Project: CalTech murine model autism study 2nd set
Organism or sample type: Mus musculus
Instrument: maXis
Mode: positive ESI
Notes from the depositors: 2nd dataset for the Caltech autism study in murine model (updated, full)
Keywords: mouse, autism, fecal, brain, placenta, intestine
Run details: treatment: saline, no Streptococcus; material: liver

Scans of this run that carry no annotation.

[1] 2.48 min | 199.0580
108.0436 31
134.0600 6
152.0702 47
157.1007 6
172.0611 7
176.9651 4
180.0670 100
181.0689 13
196.9879 5
199.0606 30

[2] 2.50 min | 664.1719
132.0441 9
175.0564 10
183.0505 13
259.1101 8
321.1229 13
328.0488 8
345.2326 8
437.1492 22
503.1593 8
566.1954 55
567.2025 8
622.0245 8
645.2216 9
664.1702 100

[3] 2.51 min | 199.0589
108.0444 16
134.0593 4
135.0595 4
140.0611 4
141.9589 6
152.0708 48
158.9649 4
163.0758 4
173.9534 5
180.0358 5
180.0654 100
181.0713 19
189.9711 3
199.0594 43

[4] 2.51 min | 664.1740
130.0531 6
142.0854 7
293.1002 15
337.0661 6
437.1508 33
438.1503 12
455.1121 9
491.1629 11
509.1587 11
566.1892 42
567.2056 16
622.0475 7
649.6908 6
664.1733 100

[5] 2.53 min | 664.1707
177.0327 19
184.0992 9
231.0452 14
259.1111 7
261.1266 8
271.0931 5
293.1006 19
335.0845 8
419.1364 6
437.1488 31
566.1953 81
567.2084 7
646.1772 6
664.1705 100

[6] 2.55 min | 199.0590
80.0479 9
108.0440 16
121.0539 6
125.0198 6
126.0582 9
134.0453 10
152.0710 48
174.9906 7
176.9740 12
177.0770 5
180.0655 100
181.0652 6
182.9781 6

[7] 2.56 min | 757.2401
127.0387 7
145.0492 18
163.0620 11
165.0553 9
183.0640 9
193.0513 8
235.0575 6
243.0860 14
253.0748 7
271.0816 100
272.0813 10
325.1122 23
408.1252 5
595.2074 7

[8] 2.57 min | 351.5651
114.0367 50
130.0515 100
135.0664 44
174.2221 56
179.0100 49
220.9920 46
231.0116 46
255.0229 54
260.0269 51
280.0689 66
290.0082 66
314.0522 84
320.0515 87
343.0485 56

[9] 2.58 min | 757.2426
127.0381 13
163.0612 7
165.0565 16
167.0312 6
183.0639 8
193.0471 5
225.0769 7
241.0717 12
253.0729 19
254.0702 5
271.0816 100
272.0869 6
324.8142 5
325.1199 10

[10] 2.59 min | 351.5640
84.0435 88
100.9712 69
149.0774 73
170.9969 96
183.0355 79
191.0265 67
215.9651 67
238.0553 98
280.0642 100
287.0443 83
314.0454 92
320.0495 77
323.0519 92
340.7532 71

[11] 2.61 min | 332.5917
76.0401 19
84.0479 31
130.0481 100
142.0527 17
149.0598 44
157.1134 17
177.0319 18
219.0840 18
220.0858 21
246.0850 38
252.0874 18
261.1318 38
284.0997 69
293.0989 28

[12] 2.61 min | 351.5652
84.0449 76
130.0495 69
181.0612 100
191.0399 76
208.0105 71
211.0715 67
247.0486 84
257.0855 82
272.1527 65
287.0670 76
296.3568 67
300.0265 71
314.0539 65
333.1050 100

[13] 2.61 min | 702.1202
262.9767 10
277.0024 9
324.1186 9
331.0477 12
352.0882 9
430.0374 11
447.0370 11
505.1409 23
505.2943 10
506.1595 16
597.1897 9
604.1517 10
679.1152 10
702.1169 100

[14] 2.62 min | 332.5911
102.0580 39
102.9149 49
130.0514 51
142.0861 61
149.0579 100
177.0371 100
184.0964 56
195.1172 66
203.0252 41
259.1178 38
261.1320 74
284.1174 72
292.0889 38
324.6945 36

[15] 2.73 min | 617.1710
242.0455 7
265.9459 9
272.0773 13
289.9422 7
293.0564 16
331.9575 11
347.0954 8
351.9594 7
393.9788 10
413.9747 9
475.9788 9
514.0732 8
539.9989 8
617.1704 100

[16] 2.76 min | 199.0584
106.0720 3
108.0439 34
124.0744 3
128.9491 2
134.0594 13
152.0705 49
153.0756 3
154.1248 2
174.9665 2
180.0653 100
181.0693 10
182.0792 3
192.9875 2
199.0601 19

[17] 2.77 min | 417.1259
131.0052 7
177.0304 10
202.0494 6
220.0599 100
235.0620 7
238.0420 6
254.0378 9
289.0536 6
317.0699 7
326.0565 7
328.0759 14
345.0483 7
357.1197 13
362.0491 8

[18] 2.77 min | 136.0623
106.9662 5
136.0633 100

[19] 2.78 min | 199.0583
79.0557 4
108.0444 15
109.0459 5
124.9634 3
134.0605 19
150.0556 3
152.0705 48
153.0721 5
158.0011 3
176.0153 4
180.0296 5
180.0653 100
181.0687 15
199.0576 23

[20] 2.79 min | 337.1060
134.0537 7
143.0026 8
149.0148 8
161.0133 10
192.0511 10
192.0790 11
194.0021 7
231.1086 12
263.0575 8
272.1141 10
283.1750 8
299.0153 11
335.1971 12
337.1061 100

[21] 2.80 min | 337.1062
84.0801 8
107.0480 9
140.0577 13
203.0318 13
217.0081 10
226.0416 10
231.0459 8
244.0504 8
274.0081 9
289.3393 11
307.0679 13
315.0419 8
318.1635 10
337.1083 100

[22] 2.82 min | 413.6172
112.0540 32
118.0834 49
120.0257 45
145.0489 32
208.0681 36
211.0739 43
231.0246 51
271.0591 46
293.0584 40
327.9838 37
347.1264 100
351.8029 57
356.1101 63
365.1300 49

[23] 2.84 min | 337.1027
105.0282 9
127.0340 10
135.0158 13
137.1329 12
139.0045 9
146.1017 15
154.9458 9
174.0169 10
226.1055 12
289.0038 9
294.0230 15
300.1079 9
326.0831 9
337.1071 100

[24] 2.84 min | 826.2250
135.0054 14
176.0705 16
238.0712 16
243.0431 14
357.0950 15
437.1425 23
503.1607 31
504.1695 13
535.1404 33
602.1353 14
697.1614 12
742.1797 12
808.2084 25
826.2338 100

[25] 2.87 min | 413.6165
118.0896 45
192.0628 34
202.0406 38
238.0665 35
277.0304 71
277.0986 36
296.0260 36
322.0832 36
334.1074 43
335.0867 49
347.1194 72
356.1277 100
357.1355 81
408.8518 38

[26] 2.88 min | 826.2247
164.0625 14
357.0938 23
382.3708 14
437.1025 14
437.1510 36
503.1156 15
503.1671 42
535.1306 33
637.5112 14
728.2332 19
742.1954 22
772.1700 27
808.2149 29
826.2206 100

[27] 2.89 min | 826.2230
124.0746 7
239.0759 9
242.0286 8
259.1066 8
260.1230 7
317.0668 7
357.0894 13
437.1463 28
503.1569 23
504.1572 9
535.1329 12
772.2012 8
808.2108 10
826.2224 100

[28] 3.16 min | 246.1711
85.0282 64
85.0645 48
86.0979 47
134.0571 41
140.0693 45
144.1016 50
167.0140 39
173.0809 56
189.0566 100
192.0182 61
204.0733 47
214.0992 50
216.0260 42
238.0371 37

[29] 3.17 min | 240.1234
108.0434 33
109.0976 11
113.0169 15
127.0524 15
132.0902 21
138.0555 15
153.0330 12
156.0638 14
173.0567 10
173.9849 14
195.0776 15
196.0484 11
224.0760 23
240.1202 100

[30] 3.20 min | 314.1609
103.0422 10
140.1059 11
149.0608 33
150.0257 9
152.0522 17
153.0558 10
165.0728 9
165.8822 9
222.1013 14
222.9554 9
239.0435 17
252.0827 13
306.0642 11
314.1591 100

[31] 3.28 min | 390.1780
86.0963 33
179.0714 19
194.0888 21
227.1361 24
228.1207 82
230.1401 52
243.0710 21
332.1285 19
344.1230 19
355.1876 25
370.1802 22
387.9597 42
388.2343 23
390.1748 100

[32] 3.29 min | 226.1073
100.0710 10
124.0746 13
126.0573 14
137.0638 10
142.0546 17
175.0420 12
179.0931 11
180.0735 14
180.1103 13
183.0754 17
190.1040 9
207.0667 10
209.1001 11
226.1073 100

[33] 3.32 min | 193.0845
91.0542 10
93.0533 9
99.0037 15
115.0538 12
117.0399 10
123.9635 12
132.0463 12
147.0682 11
153.0562 12
161.0673 24
164.9411 11
166.0848 12
177.1037 14
193.0833 100

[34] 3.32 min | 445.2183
127.0361 13
146.0958 12
148.0740 7
148.1124 12
220.1316 36
247.1446 8
316.0998 9
329.0112 8
373.1745 12
391.1734 10
409.2003 20
427.1903 7
428.2207 8
445.2176 100

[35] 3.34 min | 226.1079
121.0342 5
126.0567 20
150.0620 4
152.0699 6
153.0524 5
153.0983 4
164.0697 4
165.0970 5
167.9970 4
179.1212 4
186.9872 5
202.0571 5
207.0882 5
226.1103 100

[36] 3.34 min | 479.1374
97.0273 10
110.0617 9
134.0609 10
136.0621 100
146.0617 11
178.0516 54
295.1077 13
344.0781 33
451.1782 10
458.2220 11
462.1559 11
476.1766 13
476.2234 10
479.1357 66

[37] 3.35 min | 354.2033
84.0325 10
127.0395 12
133.0685 10
184.0742 10
261.1372 10
271.1071 11
292.2008 18
308.2014 14
309.0746 12
331.0817 12
335.1521 14
336.1893 33
352.1766 19
354.2022 100

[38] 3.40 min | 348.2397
85.0261 10
123.1170 26
124.1204 14
127.0364 14
169.1230 10
187.0653 12
211.0855 11
259.1057 14
272.1574 14
329.1105 27
331.1342 10
346.1299 13
346.1747 12
348.2369 100

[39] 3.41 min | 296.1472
90.0539 11
97.0651 10
134.0582 11
143.0903 11
152.0711 15
182.0794 33
192.0956 11
207.7784 12
265.9655 12
273.2090 12
279.1326 12
294.0992 11
294.1943 15
296.1490 100

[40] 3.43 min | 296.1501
105.0543 6
110.9793 7
111.0491 7
120.0442 7
145.0472 7
151.0676 6
169.1170 7
172.0794 7
182.0806 8
185.0734 8
221.0763 9
239.0786 8
294.1377 10
296.1485 100

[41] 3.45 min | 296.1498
89.0593 11
135.0674 9
136.0414 14
151.0590 15
175.1190 10
182.0795 25
191.0602 16
207.1167 13
217.0201 14
238.1038 12
261.1681 10
265.1391 11
266.0853 12
296.1462 100

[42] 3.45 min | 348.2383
120.0833 9
123.1163 46
132.1054 7
141.1275 10
151.1159 10
163.0855 7
211.0890 13
270.0961 9
285.1291 7
329.1119 16
331.1259 8
346.1280 8
346.1632 11
348.2373 100

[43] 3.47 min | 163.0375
80.9451 11
99.0420 9
102.0297 9
107.0756 9
108.9502 6
117.0539 36
127.0294 8
145.0509 10
146.0772 9
151.0528 12
163.0349 100

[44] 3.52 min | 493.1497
136.0625 97
164.0710 22
166.0870 13
180.0473 16
198.0594 38
210.0613 20
226.0527 15
322.0701 19
340.0832 34
358.0967 76
363.1257 13
490.2112 19
491.1905 15
493.1568 100

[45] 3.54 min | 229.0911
130.0742 11
147.0286 12
152.0750 12
170.0809 17
175.0437 11
176.0726 13
180.1358 17
182.0853 14
183.0934 53
184.0964 28
185.1175 11
189.0502 16
204.0024 11
229.0896 100

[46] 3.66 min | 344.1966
95.0856 14
119.0344 13
134.0944 14
138.0480 13
154.8504 13
165.1032 17
209.1374 13
219.0892 31
250.0027 15
289.0835 13
301.0360 14
342.1330 22
342.1746 28
344.2016 100

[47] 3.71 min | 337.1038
137.0377 12
170.0668 12
172.0895 15
199.1010 12
200.0712 14
209.0308 13
221.1346 14
237.0927 16
245.0003 12
253.7512 16
277.1003 18
316.0461 13
317.0496 15
337.1038 100

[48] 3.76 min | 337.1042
86.0598 9
121.0617 8
134.0606 10
162.1250 8
170.0815 8
184.0925 10
206.0826 8
225.9817 10
232.0552 11
249.1195 8
251.0275 9
308.0659 12
321.0372 12
337.1027 100

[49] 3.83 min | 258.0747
112.0321 14
163.8238 15
180.1001 22
184.1402 14
184.9836 10
198.0921 10
213.1336 13
223.0495 13
227.0387 12
234.0796 22
240.1006 11
244.0865 13
256.1416 11
258.0729 100

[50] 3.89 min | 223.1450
109.0653 7
132.1082 9
148.1145 9
149.0606 10
149.1032 9
150.0827 9
167.0250 7
177.0104 10
178.0869 9
182.9788 10
200.9586 10
201.9661 7
202.0372 9
223.1434 100

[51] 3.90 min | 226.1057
76.0400 6
97.0634 5
97.1037 3
134.0613 3
137.0492 3
151.1121 3
175.0307 4
180.1002 4
191.0670 5
201.0547 10
204.0654 7
209.0419 5
226.1057 100

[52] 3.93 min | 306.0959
88.9594 5
130.0493 5
180.0801 7
181.0476 9
187.1208 5
191.0694 6
195.0108 5
196.0907 5
211.9948 8
254.0627 6
276.0684 6
289.1133 6
304.0925 5
306.0968 100

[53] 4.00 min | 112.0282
79.0174 12
84.0154 10
87.9938 9
88.0082 12
88.0244 42
93.0195 30
94.0164 8
98.0117 12
99.0197 29
100.1232 12
103.0308 9
107.0097 9
112.0277 100

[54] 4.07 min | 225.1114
90.0527 6
93.0704 7
97.9717 10
116.0610 5
123.0378 8
155.0337 8
155.9777 5
159.9723 6
164.0948 8
182.9549 6
182.9807 6
192.0813 5
207.0746 10
225.1107 100

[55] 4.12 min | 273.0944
85.0993 8
126.0545 13
161.0195 9
176.0035 12
179.0653 6
199.1029 9
213.1207 9
222.0315 9
226.0756 13
227.0510 6
234.1438 8
240.0569 10
263.0305 10
273.0944 100

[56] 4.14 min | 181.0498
79.0533 12
108.0449 9
108.0807 8
120.0800 14
135.0556 10
141.9636 11
143.0021 9
153.0637 15
154.0880 10
157.0439 23
160.0194 6
162.0859 9
164.0693 8
181.0501 100

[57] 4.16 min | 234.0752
113.0610 14
134.0614 15
140.0305 13
164.9827 22
172.1110 17
174.0930 13
184.0394 12
184.0655 21
202.0449 13
209.0365 13
212.7849 19
216.1030 35
226.0677 15
234.0744 100

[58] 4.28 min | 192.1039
121.0333 11
145.0129 11
146.0812 7
149.0139 5
165.0657 9
167.0234 8
167.9772 8
167.9843 11
168.9716 6
175.0269 6
175.0974 8
192.1007 100

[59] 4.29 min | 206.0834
80.9464 6
84.9606 9
95.0888 19
115.0391 10
131.0229 13
131.0497 100
163.1158 11
202.0103 8
202.9318 6
206.0850 26

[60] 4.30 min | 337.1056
177.0518 9
208.0942 9
233.1227 8
234.0441 7
249.0588 7
252.0861 8
255.0672 16
283.0829 7
287.0805 12
289.0702 7
303.0542 8
317.0656 7
321.1708 10
337.1027 100

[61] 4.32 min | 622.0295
232.9227 2
245.9344 4
246.9203 3
289.9425 4
321.1291 17
322.1370 3
331.9537 5
351.9550 3
393.9678 6
413.9771 3
477.9938 3
540.0034 5
558.0090 3
622.0287 100

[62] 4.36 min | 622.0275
136.0821 2
248.9167 2
289.9537 2
290.9266 2
292.9422 2
321.1317 11
322.1411 3
323.1341 2
331.9581 3
351.9620 2
477.9936 2
540.0122 7
558.0106 2
622.0284 100

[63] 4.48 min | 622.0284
243.9463 2
245.9415 2
274.0922 3
287.9476 2
393.9756 3
413.9787 3
455.9926 2
540.0068 5
540.2010 2
558.0190 3
588.2149 4
606.2339 8
607.2358 2
622.0287 100

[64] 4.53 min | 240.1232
106.0288 9
126.0547 10
133.0511 11
135.9067 6
146.0704 9
149.0111 11
149.1028 16
163.1281 5
177.0073 11
183.9914 7
202.9774 12
218.9582 7
240.1207 100

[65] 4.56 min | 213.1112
83.0172 8
128.0702 7
134.0980 17
139.0582 9
144.0022 7
148.0421 16
148.0827 14
152.0564 7
189.9310 5
191.0116 12
193.0027 15
195.1214 6
210.1486 9
213.1116 100

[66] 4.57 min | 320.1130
107.0701 39
141.0560 47
185.0441 40
190.0937 35
192.0999 36
219.0794 39
259.1040 39
275.1097 44
286.0198 34
300.7516 36
308.0257 73
309.1632 33
318.0061 44
320.1129 100

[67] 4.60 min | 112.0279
84.0142 14
88.0218 12
93.0206 57
99.0211 26
109.0358 13
112.0293 100

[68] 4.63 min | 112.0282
88.0227 27
90.0162 15
93.0199 64
93.0550 13
97.0275 18
99.0210 22
102.0254 22
109.0216 8
112.0284 100

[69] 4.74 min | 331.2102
127.0367 7
133.0513 5
149.0610 15
150.0630 6
155.0860 6
159.0958 17
167.0378 7
184.0877 18
258.0871 10
283.0905 8
284.1017 8
301.1061 6
329.1911 33
331.2090 100

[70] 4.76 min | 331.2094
127.1122 13
131.0191 7
143.0905 8
149.0592 7
159.0915 21
184.0874 12
203.1001 8
258.0797 9
301.0974 10
311.1033 9
329.0892 7
329.1284 42
329.1994 16
331.2105 100

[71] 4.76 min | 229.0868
115.9680 14
134.0671 10
155.0837 13
175.0460 7
176.0444 7
182.1132 12
184.0479 9
185.0786 5
187.0434 12
187.0656 9
204.9728 5
210.1228 9
214.0612 8
229.0862 100

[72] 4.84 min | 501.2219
126.0216 41
141.0247 15
208.0669 21
262.1046 100
263.1016 26
337.2560 22
434.0488 17
462.2742 68
463.2688 29
464.2790 31
480.2794 68
481.2999 32
499.2802 16
501.2159 18

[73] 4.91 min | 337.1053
81.0348 15
131.0014 9
152.9033 14
217.0780 11
253.1998 15
263.0764 9
275.0764 9
279.9994 10
299.2071 33
307.0786 11
317.2664 9
319.1911 15
331.1496 14
337.1048 100

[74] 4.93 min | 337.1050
129.0601 8
130.9992 14
137.0304 8
187.1438 7
204.0319 8
210.0995 12
212.0593 10
287.1938 8
296.0880 10
307.0746 9
308.1411 8
317.2137 13
335.1250 11
337.1076 100

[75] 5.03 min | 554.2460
269.1283 3
301.2436 2
337.1010 2
379.2019 2
443.2476 3
459.3334 3
462.1893 3
500.2237 7
518.2335 15
519.2396 3
536.2436 26
537.2386 14
539.2343 3
554.2466 100

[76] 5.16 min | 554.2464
121.0991 3
242.0056 3
501.2069 3
516.2065 4
518.2291 10
519.2391 4
522.2195 3
529.2255 3
534.2125 26
535.2283 6
536.2330 13
537.2437 3
552.2318 100
554.2477 38

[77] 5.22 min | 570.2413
163.9705 11
181.9811 7
184.0716 4
507.2250 4
516.2040 5
524.2318 5
526.5006 5
527.2534 4
534.2149 6
552.2283 10
554.2780 6
555.2634 4
568.1973 6
570.2427 100

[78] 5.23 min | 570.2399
147.1144 9
148.0067 18
163.9706 14
184.0746 14
205.9816 8
269.1287 7
499.0017 7
526.5026 17
536.2608 7
544.2372 7
550.1784 9
552.2386 14
554.2436 7
570.2426 100

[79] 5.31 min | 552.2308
163.9662 4
217.0492 3
273.0636 3
284.0502 3
321.0591 3
441.4435 4
461.9276 4
500.2206 3
516.2070 6
534.2213 9
535.2175 6
536.2776 6
550.2201 5
552.2296 100

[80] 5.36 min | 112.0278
83.0492 8
84.0151 6
89.0031 13
93.0230 41
97.0077 10
98.0069 22
99.0046 10
99.0203 30
106.0163 9
106.0295 11
109.0293 17
112.0286 100

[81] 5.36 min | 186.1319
77.0028 10
91.9556 7
111.0770 9
116.0036 6
127.0906 7
136.9530 7
143.9940 12
145.1183 9
148.9866 6
156.0605 10
161.9686 8
163.1167 100
164.1105 9
181.1272 14

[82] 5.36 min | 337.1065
95.0500 7
131.0038 13
131.0871 10
146.9948 9
183.1050 7
213.0492 8
236.0707 7
244.9928 8
260.9846 11
276.1200 15
278.1373 7
335.1074 8
335.1283 9
337.1050 100

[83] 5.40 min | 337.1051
109.0637 14
111.1222 13
131.0017 13
175.1441 14
186.9659 9
208.1304 14
244.9936 9
276.1332 15
307.1395 12
310.1905 14
313.0094 15
318.2502 12
335.1075 10
337.1025 100

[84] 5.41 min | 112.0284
83.0601 7
88.0244 29
91.0197 11
93.0206 18
95.0100 11
97.0098 9
97.0228 14
99.0191 30
103.0219 7
112.0298 100

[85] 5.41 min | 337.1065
81.0688 12
151.0084 14
152.0728 9
178.1210 10
184.0519 10
190.0441 10
213.0003 10
260.0919 14
268.1249 16
278.1458 11
283.2285 11
300.1628 10
335.2230 19
337.1031 100

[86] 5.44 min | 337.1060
85.1016 12
125.1425 11
131.0835 11
165.1737 9
167.0212 10
217.1571 9
218.1726 10
275.1810 9
277.2272 10
293.0700 10
300.0789 10
300.1125 11
310.1472 13
337.1065 100

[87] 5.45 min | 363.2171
121.0624 14
125.0892 11
129.0680 12
149.1007 15
155.0869 14
171.1107 13
179.1393 11
190.1368 13
281.1824 14
325.1853 11
327.1894 13
346.1638 12
361.1746 17
363.2154 100

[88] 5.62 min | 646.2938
141.0555 2
500.2076 5
501.2166 5
502.2133 2
518.2252 11
519.2354 3
536.2352 13
537.2400 5
554.2465 100
555.2507 33
556.2507 13
558.2454 3
563.7569 3
572.2558 6

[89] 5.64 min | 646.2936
500.2151 6
518.2167 4
536.2352 8
537.2420 4
554.1685 6
554.2465 100
555.2494 23
556.2475 16
558.2452 3
572.2665 8
573.2552 3
600.2733 3
610.3311 3
643.9995 3

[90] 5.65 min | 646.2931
500.2153 5
518.2122 4
523.6007 3
536.1995 5
536.2429 9
554.2467 100
555.2522 37
556.2364 10
557.2419 4
563.1927 4
572.2564 11
573.2594 6
644.0028 4
646.2885 5

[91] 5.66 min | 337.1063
97.0040 6
117.0748 11
161.9974 13
163.0661 7
237.1757 7
242.1279 8
276.0934 9
295.9631 12
318.1661 11
319.1440 7
327.0977 7
335.1558 8
335.2309 7
337.1068 100
